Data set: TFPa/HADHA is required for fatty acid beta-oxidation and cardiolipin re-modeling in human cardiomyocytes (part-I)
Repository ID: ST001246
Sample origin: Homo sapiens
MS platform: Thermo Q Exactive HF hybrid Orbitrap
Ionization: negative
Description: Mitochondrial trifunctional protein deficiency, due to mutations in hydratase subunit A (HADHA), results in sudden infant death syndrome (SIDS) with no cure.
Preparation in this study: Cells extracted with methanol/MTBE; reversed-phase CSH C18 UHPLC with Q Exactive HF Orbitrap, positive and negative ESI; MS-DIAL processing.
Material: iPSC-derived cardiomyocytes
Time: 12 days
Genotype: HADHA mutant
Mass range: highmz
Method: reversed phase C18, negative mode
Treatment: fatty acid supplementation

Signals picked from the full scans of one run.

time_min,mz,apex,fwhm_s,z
4.69,1674.084,6.9e4,2,1
4.69,1648.068,6.5e4,2,1
4.69,1672.061,4.0e4,1,1
4.69,1612.079,2.5e4,4,1
4.69,1589.086,6.1e4,2,-
4.69,1614.076,4.9e4,2,-
4.69,1584.096,3.3e4,2,-
4.69,1606.113,3.0e4,2,1
4.70,1556.106,9.3e4,6,1
4.70,1625.079,7.5e4,3,-
4.70,1493.053,6.4e4,1,1
4.70,1506.077,1.5e5,4,1
4.70,1533.099,7.0e4,6,-
4.70,1270.759,7.0e4,1,1
4.70,1577.094,5.5e4,6,-
4.70,1603.117,5.2e4,7,-
4.70,1500.074,5.0e4,1,-
4.70,1524.082,3.1e4,2,-
4.70,1728.124,2.2e4,2,-
4.71,1446.033,6.1e4,4,1
4.71,1366.045,3.3e4,2,-
4.71,1243.742,7.8e4,2,1
4.71,1535.034,3.0e4,2,1
4.71,1512.029,3.0e4,2,-
4.71,1450.039,3.0e4,1,-
4.71,1227.748,2.8e4,1,1
4.71,1963.310,2.2e4,3,1
4.71,1426.028,7.4e4,4,1
4.71,1364.434,3.1e4,2,-
4.71,1561.044,3.1e4,1,1
4.72,1461.010,7.9e4,5,1
4.72,1485.012,5.3e4,3,1
4.72,1332.916,2.9e4,1,-
4.72,1364.933,2.5e4,1,-
4.72,1338.924,7.9e4,2,2
4.72,1693.195,5.6e4,1,-
4.72,1717.203,3.2e4,2,-
4.72,1693.691,2.7e4,1,-
4.73,1913.295,1.8e5,3,1
4.73,1939.309,8.7e4,3,1
4.73,1705.202,5.3e4,2,-
4.73,1691.692,4.7e4,2,2
4.73,1350.950,4.0e4,2,2
4.73,1703.712,3.8e4,2,-
4.73,1739.188,3.2e4,2,2
4.74,1363.027,1.9e5,2,1
4.74,1469.583,1.8e5,2,1
4.74,1514.039,1.6e5,3,-
4.74,1514.599,1.6e5,3,1
4.74,1505.087,1.5e5,3,-
4.74,1555.120,1.4e5,3,-
4.74,1481.590,1.3e5,2,2
4.74,1492.055,1.3e5,4,-
4.74,1550.086,1.3e5,2,1
4.74,1461.597,8.9e4,2,2
4.74,1395.431,8.7e4,1,-
4.74,1834.863,8.3e4,2,1
4.74,1498.603,7.6e4,2,2
4.74,1857.357,7.3e4,4,1
4.74,1823.350,7.3e4,2,-
4.74,1272.380,7.3e4,2,-
4.74,1374.414,7.2e4,2,2
4.74,1480.604,7.0e4,2,-
4.74,1838.876,6.9e4,2,2
4.74,1822.847,6.8e4,2,-
4.74,1872.366,6.8e4,3,1
4.74,1351.931,6.7e4,3,2
4.74,1494.594,6.6e4,2,-
4.74,1835.366,6.5e4,2,-
4.74,1814.361,6.3e4,2,2
4.74,1468.588,6.2e4,2,-
4.74,1872.857,6.2e4,2,1
4.74,1450.578,5.8e4,2,2
4.74,1615.067,5.8e4,3,-
4.74,1846.855,5.7e4,2,1
4.74,1630.146,5.7e4,3,1
4.74,1507.593,5.1e4,2,-
4.74,1726.687,5.1e4,2,2
4.74,1205.752,5.0e4,4,1
4.74,1847.357,4.9e4,3,2
4.74,1705.698,4.8e4,2,-
4.74,1473.600,4.7e4,2,-
4.74,1399.424,4.7e4,2,-
4.74,1826.369,4.7e4,2,2
4.74,1802.845,4.6e4,2,2
4.74,1272.783,4.4e4,4,-
4.74,1849.851,4.1e4,2,1
4.74,1392.007,4.1e4,2,-
4.74,1902.870,4.0e4,3,2
4.74,1850.351,4.0e4,2,2
4.74,1821.353,4.0e4,2,2
4.74,1387.917,3.8e4,2,-
4.74,1716.714,3.5e4,2,-
4.74,1897.368,3.3e4,3,-
4.74,1899.363,3.1e4,3,1
4.74,1399.922,3.0e4,2,-
4.75,1537.095,1.9e5,2,1
4.75,1402.040,1.8e5,2,1
4.75,1590.071,1.7e5,5,1
4.75,1538.042,1.6e5,2,1
